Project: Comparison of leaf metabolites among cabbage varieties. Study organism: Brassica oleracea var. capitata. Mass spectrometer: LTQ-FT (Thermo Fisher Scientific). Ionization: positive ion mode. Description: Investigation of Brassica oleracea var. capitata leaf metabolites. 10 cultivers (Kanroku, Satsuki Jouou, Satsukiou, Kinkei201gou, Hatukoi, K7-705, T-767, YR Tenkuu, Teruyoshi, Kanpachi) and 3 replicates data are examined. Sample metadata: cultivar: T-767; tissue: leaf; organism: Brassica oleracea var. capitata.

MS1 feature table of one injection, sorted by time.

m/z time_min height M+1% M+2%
612.289 28.60 1.1e4 - -
223.577 28.60 1.0e4 - -
382.029 28.63 2.0e4 - -
811.439 28.63 6.5e3 - -
469.339 28.67 8.8e3 - -
381.035 28.70 3.4e4 - -
198.185 28.70 1.2e4 - -
811.875 28.70 8.2e3 - -
199.029 28.82 1.2e4 - -
1119.766 28.82 6.0e3 - -
812.418 28.86 1.3e4 - -
223.581 28.89 1.2e4 - -
223.583 28.89 1.0e4 - -
811.902 28.92 1.3e4 - -
224.185 28.97 1.9e4 - -
359.750 28.97 1.5e4 - -
198.185 28.97 1.1e4 - -
241.074 29.01 1.6e4 - -
143.118 29.01 1.1e4 - -
235.173 29.01 8.7e3 - -
1121.730 29.04 1.4e4 - -
309.997 29.07 1.3e4 - -
1133.738 29.07 1.2e4 - -
376.021 29.07 5.1e3 - -
610.273 29.11 2.6e4 - -
1102.622 29.11 1.2e4 - -
540.927 29.11 6.6e3 - -
199.029 29.14 1.4e4 - -
223.579 29.14 7.0e3 - -
239.212 29.22 8.6e3 - -
249.206 29.26 1.8e4 - -
811.877 29.26 6.9e3 - -
381.035 29.29 2.5e4 - -
235.185 29.29 4.7e3 - -
541.281 29.32 2.5e4 - -
143.118 29.32 1.0e4 - -
269.812 29.36 1.2e4 - -
495.113 29.36 1.2e4 - -
142.097 29.36 8.8e3 - -
470.356 29.41 3.3e4 - -
726.325 29.41 1.1e4 - -
308.000 29.44 1.7e4 - -
612.289 29.44 1.3e4 - -
236.175 29.44 5.9e3 - -
1124.603 29.51 9.8e3 - -
195.087 29.54 1.1e4 - -
811.439 29.54 8.1e3 - -
223.582 29.63 9.2e3 - -
540.604 29.66 1.4e4 - -
142.097 29.66 1.0e4 - -
1118.764 29.66 8.6e3 - -
726.392 29.66 6.1e3 - -
818.913 29.73 1.6e4 - -
235.185 29.73 1.1e4 - -
1495.762 29.76 2.0e4 - -
1126.684 29.76 9.5e3 - -
611.264 29.76 9.4e3 - -
539.624 29.79 1.8e4 - -
541.281 29.84 2.1e4 - -
224.185 29.84 1.7e4 - -
241.074 29.84 1.5e4 - -
269.812 29.84 1.2e4 - -
267.236 29.84 9.0e3 - -
381.035 29.88 3.4e4 - -
551.852 29.88 1.9e4 - -
382.029 29.88 1.8e4 - -
380.037 29.88 1.7e4 - -
607.264 29.88 1.3e4 - -
1133.739 29.88 1.2e4 - -
359.751 29.88 1.2e4 - -
495.114 29.88 1.2e4 - -
810.452 29.88 1.1e4 - -
811.878 29.88 7.8e3 - -
309.997 29.91 1.7e4 - -
1123.719 29.94 1.0e4 - -
249.206 29.98 2.1e4 - -
391.284 29.98 1.2e4 - -
493.116 29.98 1.1e4 - -
143.118 30.06 1.1e4 - -
609.235 30.09 8.9e3 - -
195.087 30.13 9.2e3 - -
811.439 30.16 9.1e3 - -
308.000 30.19 1.1e4 - -
1118.763 30.19 9.4e3 - -
540.927 30.19 8.5e3 - -
382.029 30.22 2.3e4 - -
249.206 30.22 2.1e4 - -
224.012 30.22 8.7e3 - -
1124.602 30.22 7.5e3 - -
381.035 30.28 3.0e4 - -
810.436 30.31 1.8e4 - -
1104.702 30.31 1.1e4 - -
142.097 30.34 8.5e3 - -
198.185 30.38 1.2e4 - -
315.093 30.38 9.2e3 - -
376.021 30.38 7.4e3 - -
195.087 30.41 1.1e4 - -
249.206 30.44 1.9e4 - -
610.273 30.49 2.3e4 - -
612.289 30.49 1.2e4 - -
541.281 30.53 3.3e4 - -
551.351 30.53 2.5e4 - -
380.039 30.53 1.3e4 - -
1133.740 30.53 8.4e3 - -
611.263 30.53 8.2e3 - -
267.236 30.56 8.2e3 - -
540.593 30.59 1.3e4 - -
143.118 30.59 1.1e4 - -
223.577 30.63 9.6e3 - -
811.401 30.66 2.8e4 - -
607.264 30.66 1.6e4 - -
241.074 30.78 1.4e4 - -
377.037 30.81 2.4e4 - -
249.206 30.81 2.2e4 - -
199.029 30.81 1.6e4 - -
1495.746 30.81 1.3e4 - -
195.087 30.81 7.7e3 - -
309.997 30.88 1.1e4 - -
612.288 30.88 1.0e4 - -
308.000 30.93 1.7e4 - -
224.185 30.96 1.5e4 - -
811.878 31.01 8.4e3 - -
380.041 31.04 1.2e4 - -
540.927 31.04 1.1e4 - -
381.035 31.08 3.2e4 - -
142.097 31.08 1.1e4 - -
143.118 31.11 8.4e3 - -
382.029 31.14 2.2e4 - -
224.185 31.18 1.3e4 - -
235.173 31.18 7.2e3 - -
309.997 31.23 1.5e4 - -
308.000 31.29 1.7e4 - -
1104.705 31.29 1.2e4 - -
315.093 31.29 1.1e4 - -
199.029 31.29 8.5e3 - -
810.953 31.29 7.8e3 - -
1495.765 31.32 1.6e4 - -
1102.620 31.32 1.3e4 - -
143.117 31.36 1.0e4 - -
540.604 31.39 1.7e4 - -
207.159 31.39 1.2e4 - -
143.118 31.39 9.7e3 - -
1119.766 31.39 6.8e3 - -
493.116 31.46 1.6e4 - -
198.185 31.46 9.0e3 - -
235.186 31.46 7.9e3 - -
224.185 31.49 1.9e4 - -
727.330 31.49 8.3e3 - -
195.087 31.53 1.1e4 - -
382.029 31.56 1.9e4 - -
1124.598 31.56 1.0e4 - -
249.206 31.59 2.1e4 - -
1126.685 31.59 1.1e4 - -
609.233 31.63 7.2e3 - -
143.118 31.69 1.1e4 - -
142.097 31.69 9.8e3 - -
1101.733 31.69 8.8e3 - -
249.206 31.73 2.1e4 - -
641.270 31.76 1.6e4 - -
309.997 31.76 1.6e4 - -
391.284 31.76 8.1e3 - -
381.035 31.79 3.1e4 - -
379.029 31.79 1.7e4 - -
607.264 31.79 1.5e4 - -
1104.704 31.79 1.2e4 - -
812.418 31.79 1.0e4 - -
199.029 31.82 1.0e4 - -
380.022 31.86 2.2e4 - -
1146.752 31.86 1.8e4 - -
540.622 31.86 1.1e4 - -
266.228 31.89 1.0e4 - -
224.185 31.92 1.6e4 - -
551.852 31.92 1.4e4 - -
611.263 31.92 7.0e3 - -
470.356 31.95 2.9e4 - -
308.000 32.05 2.1e4 - -
609.233 32.05 6.6e3 - -
469.339 32.15 1.2e4 - -
1123.719 32.15 9.6e3 - -
380.037 32.25 1.3e4 - -
382.029 32.28 1.9e4 - -
308.000 32.28 1.6e4 - -
1118.764 32.31 1.4e4 - -
540.939 32.31 1.2e4 - -
143.118 32.31 1.1e4 - -
470.356 32.35 3.2e4 - -
381.035 32.35 3.0e4 - -
224.185 32.35 2.3e4 - -
1119.649 32.38 2.0e4 - -
223.578 32.38 1.5e4 - -
1126.687 32.41 8.9e3 - -
378.017 32.41 6.2e3 - -
551.351 32.45 2.6e4 - -
810.452 32.45 1.5e4 - -
1104.705 32.45 1.2e4 - -
142.097 32.48 1.3e4 - -
1147.756 32.48 1.1e4 - -
198.185 32.48 9.9e3 - -
224.185 32.55 1.9e4 - -
551.852 32.55 1.9e4 - -
